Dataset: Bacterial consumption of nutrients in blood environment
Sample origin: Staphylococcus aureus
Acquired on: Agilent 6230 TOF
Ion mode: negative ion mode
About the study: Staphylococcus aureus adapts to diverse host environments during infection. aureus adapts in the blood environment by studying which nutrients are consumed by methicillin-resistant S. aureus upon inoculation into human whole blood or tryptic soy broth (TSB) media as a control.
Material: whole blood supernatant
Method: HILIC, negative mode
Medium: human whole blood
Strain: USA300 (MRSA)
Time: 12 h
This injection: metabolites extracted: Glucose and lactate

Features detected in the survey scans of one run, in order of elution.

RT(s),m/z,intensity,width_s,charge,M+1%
1153,155.008,2.8e4,22,-,-
1153,440.878,9.6e3,27,-,-
1153,352.915,8.0e3,20,-,-
1153,414.891,7.8e3,8,-,-
1154,362.887,1.5e4,76,-,-
1154,335.927,6.5e3,29,-,-
1155,111.861,1.2e4,11,-,-
1156,236.950,7.5e3,6,-,-
1156,460.866,6.6e3,38,-,-
1157,240.931,1.2e4,36,-,-
1157,506.867,9.0e3,99,-,-
1157,436.879,7.7e3,8,-,-
1157,466.868,7.1e3,12,-,-
1158,128.975,1.4e4,29,-,-
1158,211.958,9.8e3,16,-,-
1159,422.862,6.5e3,9,-,-
1160,582.846,6.3e3,18,-,-
1161,354.921,8.8e3,17,-,-
1161,464.847,7.2e3,70,-,-
1161,424.888,6.5e3,29,-,-
1162,486.872,7.6e3,9,-,-
1163,290.997,5.9e3,34,-,-
1163,299.937,5.8e3,35,-,-
1164,234.917,8.5e3,114,-,-
1164,484.872,7.8e3,35,-,-
1164,528.841,6.8e3,17,-,-
1165,490.879,8.0e3,15,-,-
1166,582.837,6.5e3,13,-,-
1166,358.906,5.9e3,10,-,-
1166,450.857,5.8e3,34,-,-
1167,290.934,1.0e4,40,-,-
1167,335.930,6.5e3,23,-,-
1168,209.933,1.7e4,9,-,-
1168,221.957,7.6e3,161,-,-
1168,236.945,6.6e3,7,-,-
1169,294.947,8.1e3,12,-,-
1169,306.923,8.0e3,29,-,-
1170,506.864,9.2e3,14,-,-
1170,490.872,8.2e3,30,-,-
1170,175.965,7.6e3,44,-,-
1170,190.936,6.5e3,6,-,-
1171,90.137,1.5e4,8,-,-
1171,211.960,9.3e3,9,-,-
1171,152.983,7.5e3,10,-,-
1171,498.840,6.4e3,16,-,-
1171,177.945,5.8e3,95,-,-
1172,318.933,8.9e3,47,-,-
1172,336.922,5.8e3,27,-,-
1173,212.958,1.3e4,8,-,-
1173,346.908,1.2e4,123,-,-
1173,352.918,8.5e3,20,-,-
1173,252.933,7.3e3,15,-,-
1174,358.909,6.0e3,15,-,-
1175,312.907,8.0e3,91,-,-
1175,258.919,7.5e3,15,-,-
1175,237.950,5.9e3,46,-,-
1175,422.859,5.9e3,9,-,-
1176,155.004,2.9e4,18,-,-
1176,322.922,7.7e3,157,-,-
1176,462.850,7.6e3,149,-,-
1177,395.917,8.5e3,220,-,-
1178,524.823,5.9e3,14,-,-
1179,290.931,1.0e4,12,-,-
1179,360.883,7.4e3,6,-,-
1179,460.869,7.0e3,11,-,-
1180,195.937,8.9e3,60,-,-
1180,444.886,8.4e3,38,-,-
1180,284.945,8.0e3,13,-,-
1180,294.898,7.8e3,8,-,-
1180,190.933,7.5e3,13,-,-
1180,294.945,7.2e3,11,-,-
1181,532.834,6.9e3,65,-,-
1181,1035.800,6.6e3,6,-,-
1181,422.854,6.2e3,18,-,-
1183,205.960,7.6e3,93,-,-
1183,474.877,7.6e3,51,-,-
1183,544.835,6.3e3,30,-,-
1184,90.135,1.4e4,9,-,-
1184,454.860,7.2e3,21,-,-
1184,443.899,5.8e3,61,-,-
1185,211.955,9.5e3,29,-,-
1185,436.876,8.1e3,209,-,-
1185,284.951,7.9e3,7,-,-
1185,656.881,7.5e3,15,-,-
1185,63.985,6.6e3,30,-,-
1185,524.832,5.8e3,27,-,-
1186,196.945,1.2e4,38,-,-
1186,289.939,8.8e3,42,-,-
1186,396.910,7.3e3,31,-,-
1186,398.904,7.3e3,58,-,-
1187,240.931,1.1e4,58,-,-
1187,342.993,1.0e4,160,-,-
1187,236.949,7.3e3,23,-,-
1187,534.854,6.2e3,8,-,-
1187,468.862,5.9e3,30,-,-
1188,212.959,1.4e4,13,-,-
1188,446.873,6.5e3,22,-,-
1189,209.933,1.8e4,8,-,-
1189,522.827,8.9e3,43,-,-
1190,289.943,9.6e3,25,-,-
1190,506.871,8.2e3,17,-,-
1190,460.864,6.5e3,15,-,-
1191,530.830,6.5e3,91,-,-
1193,522.830,8.7e3,61,-,-
1193,582.844,6.4e3,10,-,-
1194,466.874,8.5e3,48,-,-
1194,532.836,7.5e3,14,-,-
1195,160.973,1.0e4,396,-,-
1195,276.924,7.5e3,30,-,-
1195,528.841,6.5e3,17,-,-
1196,212.954,1.3e4,7,-,-
1196,196.947,1.1e4,19,-,-
1196,299.935,5.8e3,28,-,-
1197,486.869,8.0e3,42,-,-
1197,396.911,7.2e3,23,-,-
1197,590.806,6.1e3,42,-,-
1198,414.888,9.0e3,45,-,-
1198,236.948,7.6e3,26,-,-
1199,211.959,9.5e3,13,-,-
1199,352.911,7.4e3,17,-,-
1199,446.881,6.4e3,6,-,-
1200,534.852,6.0e3,8,-,-
1201,368.899,1.4e4,103,-,-
1201,306.926,8.9e3,48,-,-
1201,448.860,6.2e3,61,-,-
1202,424.889,7.4e3,68,-,-
1202,460.864,7.2e3,9,-,-
1203,514.841,6.8e3,22,-,-
1204,155.005,2.9e4,39,-,-
1204,474.884,7.7e3,11,-,-
1204,532.831,7.1e3,21,-,-
1204,116.956,6.9e3,46,-,-
1205,294.947,8.4e3,19,-,-
1206,354.922,8.6e3,62,-,-
1208,90.132,1.4e4,12,-,-
1208,342.990,9.2e3,9,-,-
1208,500.852,6.1e3,31,-,-
1209,171.064,7.6e3,137,-,-
1209,89.023,6.0e3,159,-,-
1210,438.883,9.8e3,11,-,-
1211,308.923,9.1e3,227,-,-
1211,456.877,7.0e3,89,-,-
1211,482.861,6.5e3,21,-,-
1211,190.934,6.4e3,8,-,-
1211,534.859,6.3e3,24,-,-
1211,524.826,6.2e3,32,-,-
1211,502.849,5.9e3,43,-,-
1212,209.955,1.8e4,16,-,-
1212,462.853,6.5e3,7,-,-
1213,258.918,7.9e3,7,-,-
1213,175.966,7.6e3,16,-,-
1213,500.856,6.2e3,8,-,-
1214,196.944,1.1e4,7,-,-
1214,284.945,7.9e3,5,-,-
1214,448.856,6.3e3,19,-,-
1215,206.958,7.7e3,38,-,-
1215,252.934,7.0e3,16,-,-
1216,362.935,9.9e3,10,-,-
1216,505.880,6.6e3,83,-,-
1218,290.936,1.1e4,57,-,-
1218,252.929,6.5e3,30,-,-
1219,362.882,1.5e4,15,-,-
1220,460.870,7.3e3,15,-,-
1220,195.939,6.3e3,9,-,-
1221,294.897,8.4e3,51,-,-
1222,474.878,7.7e3,20,-,-
1222,530.827,6.7e3,14,-,-
1224,211.956,9.3e3,20,-,-
1224,464.846,7.7e3,76,-,-
1224,360.891,7.3e3,22,-,-
1224,538.827,5.9e3,57,-,-
1225,600.807,5.9e3,70,-,-
1226,128.974,1.4e4,58,-,-
1226,582.842,6.0e3,16,-,-
1227,209.933,2.0e4,12,-,-
1227,212.960,1.5e4,21,-,-
1228,398.904,8.1e3,76,-,-
1228,336.923,6.8e3,35,-,-
1228,422.861,6.3e3,51,-,-
1229,362.885,1.7e4,22,-,-
1229,462.847,7.4e3,77,-,-
1230,209.969,1.8e4,12,-,-
1231,290.932,9.3e3,9,-,-
1231,352.916,8.5e3,57,-,-
1231,444.885,7.9e3,20,-,-
1231,175.963,7.4e3,13,-,-
1231,358.908,6.7e3,10,-,-
1231,524.834,6.6e3,10,-,-
1231,500.851,6.1e3,18,-,-
1232,137.007,7.3e3,113,-,-
1232,252.932,6.2e3,5,-,-
1233,414.888,8.3e3,44,-,-
1233,175.967,6.3e3,8,-,-
1233,222.949,6.1e3,6,-,-
1234,354.926,8.8e3,11,-,-
1234,258.922,7.8e3,27,-,-
1234,528.836,6.2e3,7,-,-
1235,346.908,1.3e4,107,-,-
1236,484.870,7.2e3,92,-,-
1236,454.863,7.0e3,33,-,-
1236,294.945,6.9e3,19,-,-
1237,1021.604,1.2e4,9,-,-
1237,196.945,1.1e4,15,-,-
1238,281.941,1.1e4,90,-,-
1238,318.931,7.9e3,96,-,-
1238,206.959,7.4e3,44,-,-
1238,466.876,6.9e3,8,-,-
1240,335.931,7.8e3,43,-,-
1240,528.843,6.0e3,7,-,-
1241,460.865,8.1e3,35,-,-
1241,530.826,7.0e3,13,-,-
1242,454.856,6.0e3,7,-,-
1243,474.883,7.0e3,16,-,-
1243,468.864,6.0e3,32,-,-
1244,231.957,6.0e3,6,-,-
1245,358.988,1.2e4,288,-,-
1245,250.962,9.8e3,51,-,-
1245,530.831,6.3e3,31,-,-
1247,155.005,2.8e4,30,-,-
1247,236.945,7.8e3,7,-,-
1248,456.881,7.5e3,10,-,-
1248,443.902,6.4e3,17,-,-
1249,1037.997,9.1e3,6,-,-
1249,446.878,7.3e3,53,-,-
1249,500.857,6.6e3,24,-,-
1250,116.954,7.3e3,21,-,-
1250,476.857,6.0e3,33,-,-
1251,582.848,7.9e3,20,-,-
1251,335.931,7.1e3,12,-,-
1251,116.956,6.5e3,19,-,-
1251,544.831,6.1e3,8,-,-
1251,336.920,5.9e3,19,-,-
1252,396.912,7.9e3,52,-,-
1252,284.941,7.8e3,12,-,-
1253,486.864,6.9e3,19,-,-
1254,506.871,9.6e3,16,-,-
1254,454.860,6.4e3,12,-,-
1255,290.932,9.9e3,29,-,-
1255,354.924,8.9e3,19,-,-
1255,360.886,8.4e3,28,-,-
1255,506.865,8.1e3,13,-,-
1255,175.966,7.2e3,19,-,-
1255,205.961,7.2e3,29,-,-
1256,362.889,1.6e4,7,-,-
1256,312.910,6.9e3,19,-,-
1256,582.840,6.7e3,14,-,-
1257,155.008,2.7e4,12,-,-
1257,236.948,7.7e3,5,-,-
1258,490.877,9.9e3,64,-,-
1258,456.873,7.0e3,7,-,-
1259,532.834,7.7e3,51,-,-
1259,338.901,6.2e3,12,-,-
1260,534.847,6.7e3,16,-,-
1261,338.897,8.6e3,7,-,-
1261,448.861,6.5e3,10,-,-
1261,498.837,6.4e3,16,-,-
1261,231.955,6.0e3,107,-,-
1261,195.934,6.0e3,5,-,-
1262,534.859,6.1e3,14,-,-
1264,1021.626,1.2e4,14,-,-
1264,656.880,7.8e3,144,-,-
1264,294.947,6.7e3,13,-,-
1264,446.879,6.2e3,14,-,-
1265,462.851,7.4e3,13,-,-
1265,236.949,7.1e3,37,-,-
1265,544.832,6.5e3,19,-,-
1265,482.855,6.5e3,50,-,-
1265,116.950,6.3e3,6,-,-
1265,145.047,6.1e3,233,-,-
1267,484.871,6.9e3,22,-,-
1267,336.925,6.5e3,10,-,-
1268,294.897,9.0e3,8,-,-
1268,374.908,8.8e3,310,-,-
1268,157.006,8.6e3,117,-,-
1268,598.815,5.8e3,16,-,-
1269,289.939,8.9e3,8,-,-
1269,436.874,6.7e3,40,-,-
1269,400.898,6.2e3,24,-,-
1269,205.963,6.1e3,7,-,-
1271,524.829,6.2e3,37,-,-
1272,362.882,1.6e4,27,1,31
1272,240.933,1.1e4,79,-,-
1273,312.907,9.4e3,67,-,-
1273,195.939,7.9e3,17,-,-
1273,532.835,7.1e3,75,-,-
1273,290.998,6.2e3,101,-,-
1273,443.896,5.9e3,20,-,-
1274,212.957,1.4e4,46,-,-
1275,432.870,8.4e3,107,-,-
1275,354.918,7.9e3,8,-,-
1276,152.982,9.9e3,252,-,-
1277,474.879,7.4e3,61,-,-
1278,212.960,1.5e4,9,-,-
1278,424.884,6.3e3,18,-,-
1279,234.918,9.0e3,66,-,-
1279,306.925,8.8e3,63,-,-
1281,362.887,1.8e4,28,-,-
1282,352.912,8.6e3,23,-,-
1282,466.873,7.5e3,58,-,-
1283,216.020,6.4e3,21,-,-
1284,354.922,9.6e3,16,-,-
1284,506.870,8.5e3,26,-,-
1284,436.876,6.5e3,26,-,-
1284,443.898,6.2e3,28,-,-
1285,484.871,7.4e3,28,-,-
1285,590.803,6.3e3,157,-,-
1286,111.860,1.3e4,8,-,-
1286,362.933,8.7e3,8,-,-
1286,454.864,7.4e3,12,-,-
1287,276.924,7.8e3,81,-,-
1288,582.846,7.7e3,44,-,-
1289,362.882,1.6e4,8,-,-
1289,211.957,9.9e3,31,-,-
1289,544.834,6.7e3,53,-,-
1291,209.933,2.0e4,11,-,-
1291,1038.006,9.4e3,43,-,-
1291,444.888,8.5e3,58,-,-
1292,470.870,8.0e3,158,-,-
1292,206.960,7.3e3,39,-,-
1292,424.890,7.2e3,102,-,-
1293,318.934,8.0e3,16,-,-
1295,281.005,1.1e4,28,-,-
1295,486.869,8.1e3,51,-,-
1295,530.825,6.4e3,16,-,-
1296,290.935,1.1e4,46,-,-
1296,354.926,8.1e3,10,-,-
1296,222.950,6.6e3,31,-,-
1296,407.900,6.5e3,29,-,-
1296,380.895,5.9e3,45,-,-
1298,317.943,7.9e3,22,-,-
1298,360.888,6.8e3,23,-,-
1298,580.794,5.8e3,13,-,-
1299,514.842,6.4e3,9,-,-
1299,195.935,6.3e3,5,-,-
1299,498.839,6.1e3,18,-,-
1299,464.852,5.8e3,7,-,-
1300,128.975,1.4e4,69,-,-
1300,482.860,6.3e3,7,-,-
1301,362.881,1.6e4,10,-,-
1301,362.934,8.6e3,10,-,-
1301,338.900,6.3e3,26,-,-
1302,155.005,2.8e4,27,-,-
1302,460.867,7.0e3,50,-,-
1303,1021.630,1.2e4,22,-,-
1304,212.959,1.5e4,19,-,-
1304,452.858,7.6e3,163,-,-
1304,486.865,6.7e3,15,-,-
1305,211.953,9.7e3,5,-,-
1305,444.884,7.3e3,7,-,-
1305,294.897,7.1e3,5,-,-
1306,400.898,5.8e3,19,-,-
1307,550.864,1.0e4,117,-,-
1307,354.920,8.7e3,31,-,-
1307,522.828,8.3e3,8,-,-
1307,268.966,6.1e3,9,-,-
1308,217.021,6.8e3,5,-,-
1309,289.940,9.8e3,69,-,-
1309,448.861,6.5e3,84,-,-
1309,534.861,6.4e3,10,-,-
1309,530.832,6.0e3,18,-,-
1310,468.866,6.9e3,51,-,-
1310,116.952,6.6e3,12,-,-
1311,250.962,1.0e4,34,-,-
1312,530.826,7.1e3,28,-,-
1313,430.868,1.1e4,8,-,-
1313,500.853,7.0e3,91,-,-
1313,528.840,6.4e3,64,-,-
1314,90.134,1.5e4,21,-,-
1314,335.930,7.7e3,72,-,-
1314,486.862,6.7e3,9,-,-
1315,290.936,1.1e4,12,-,-
1315,398.904,8.6e3,21,-,-
1315,291.001,6.7e3,9,-,-
1315,299.934,6.6e3,98,-,-
1316,352.917,9.2e3,76,-,-
1316,195.939,6.9e3,14,-,-
1316,534.853,6.3e3,13,-,-
1317,211.958,9.8e3,10,-,-
1317,466.872,6.8e3,22,-,-
1317,484.873,6.5e3,21,-,-
1318,456.878,7.1e3,45,-,-
1319,258.923,7.9e3,23,-,-
1320,422.859,6.8e3,44,-,-
1321,490.875,9.4e3,21,-,-
1321,236.950,7.8e3,17,-,-
1322,209.933,1.7e4,6,-,-
1323,294.897,8.9e3,17,-,-
1323,175.965,7.7e3,81,-,-
1323,294.945,7.5e3,19,-,-
1323,374.904,7.1e3,14,-,-
1324,362.882,1.5e4,15,-,-
1324,111.862,1.2e4,16,-,-
1324,360.883,7.4e3,12,-,-
1325,444.889,8.7e3,17,-,-
1326,398.906,8.0e3,10,-,-
1326,443.899,6.3e3,17,-,-
1327,466.865,7.0e3,9,-,-
1328,338.899,6.5e3,27,-,-
1328,1035.835,6.3e3,7,-,-
1329,498.843,5.9e3,12,-,-
